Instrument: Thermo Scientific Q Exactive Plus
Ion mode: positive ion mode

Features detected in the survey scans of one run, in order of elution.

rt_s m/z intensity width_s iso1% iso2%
791 537.3025 2.3e6 3 25 -
791 146.9801 2.0e6 143 - -
791 672.4880 1.1e6 7 37 -
791 285.1237 8.8e5 5 - -
791 441.3286 6.7e5 5 46 -
791 584.3995 5.8e5 6 36 -
791 325.2370 5.6e5 3 - -
792 401.3410 3.2e6 3 31 -
792 496.3388 2.6e6 3 30 -
792 311.1673 9.7e5 3 - -
792 466.3520 7.7e5 4 35 -
792 365.3199 5.5e5 3 - -
792 558.3840 5.4e5 4 48 -
792 413.3043 5.1e5 4 - -
793 918.7011 1.4e6 2 - -
794 397.3096 2.3e6 4 33 -
794 505.2601 9.2e5 3 27 -
794 473.3230 7.3e5 3 34 -
794 433.3307 7.2e5 4 28 -
794 536.3706 4.4e5 4 59 -
795 331.2837 8.7e5 3 - -
795 672.4156 8.1e5 3 35 -
795 677.3705 5.6e5 3 - -
795 746.5244 5.4e5 9 44 -
795 514.3575 5.1e5 5 70 -
795 355.1575 4.5e5 3 - -
795 291.1950 3.8e6 3 19 -
795 457.3666 3.3e6 3 33 -
795 439.3561 1.1e6 3 - -
795 492.3446 4.4e5 6 49 -
796 470.3314 5.3e5 4 48 -
798 275.1227 1.3e6 3 21 -
798 556.4038 7.1e5 5 - -
798 476.2738 4.5e5 3 - -
799 732.5455 3.6e6 6 42 10
799 644.4569 3.2e6 6 35 18
799 255.2317 2.8e6 3 18 -
799 196.1514 1.8e6 3 11 -
799 326.3778 7.6e5 3 - -
799 237.2211 6.4e5 3 - -
799 715.5190 5.7e5 7 52 16
799 368.1878 5.0e5 2 - -
799 737.5006 4.6e5 7 41 -
799 110.5216 2.1e6 9 - -
799 296.1462 1.8e6 3 27 -
799 512.3784 1.4e6 5 33 -
799 556.3686 1.1e6 5 32 -
799 334.2737 8.7e5 3 - -
799 104.1068 7.3e5 3 - -
799 624.4416 5.8e5 5 63 -
800 468.3525 1.9e6 4 24 -
800 518.3208 1.9e6 3 - -
800 602.4283 6.1e5 6 71 -
801 643.1413 2.2e6 2 37 -
801 621.1593 2.0e6 2 31 -
801 279.2317 1.7e6 3 19 -
801 818.2276 9.3e5 2 - -
801 580.4152 7.7e5 6 53 -
801 366.2847 6.4e5 3 - -
801 823.1825 5.6e5 2 - -
801 379.0695 5.5e5 2 - -
801 410.3108 5.2e5 3 - -
801 322.2586 4.9e5 3 - -
801 498.2818 4.6e5 4 - -
802 380.3002 2.6e6 3 21 -
802 424.3263 2.5e6 4 25 -
802 455.3514 1.9e6 3 29 -
802 437.3408 1.4e6 3 35 -
802 383.3302 9.2e5 4 - -
802 363.2736 6.6e5 2 - -
802 385.2556 6.3e5 3 - -
802 687.1674 5.3e5 2 - -
803 343.2239 9.2e5 4 22 -
803 454.3884 8.9e5 3 - -
803 558.4021 7.8e5 6 56 -
803 358.3675 7.2e5 5 22 -
803 336.2740 5.8e5 4 - -
803 534.4506 4.9e5 3 32 -
803 267.1717 4.5e5 3 - -
803 365.3199 4.4e5 6 - -
803 536.3886 9.0e5 6 71 -
803 297.2421 7.1e5 4 20 -
804 431.3110 7.0e5 4 25 -
804 413.3731 6.8e5 2 - -
804 493.3516 5.0e5 3 - -
804 207.1904 4.9e5 2 - -
805 514.3757 9.2e5 6 51 -
805 471.3389 7.9e5 3 52 -
806 449.3262 2.0e6 3 48 -
806 570.3841 1.4e6 5 35 -
806 311.1637 1.0e6 3 - -
806 284.3308 4.6e5 16 - -
807 336.5431 2.9e6 4 37 -
807 427.3134 2.7e6 3 45 -
807 357.0564 2.4e6 3 41 -
807 599.1149 2.0e6 3 30 -
807 658.4724 1.8e6 5 31 -
807 577.1329 1.1e6 2 - -
807 492.3625 9.9e5 6 67 -
807 730.5295 7.7e5 7 43 -
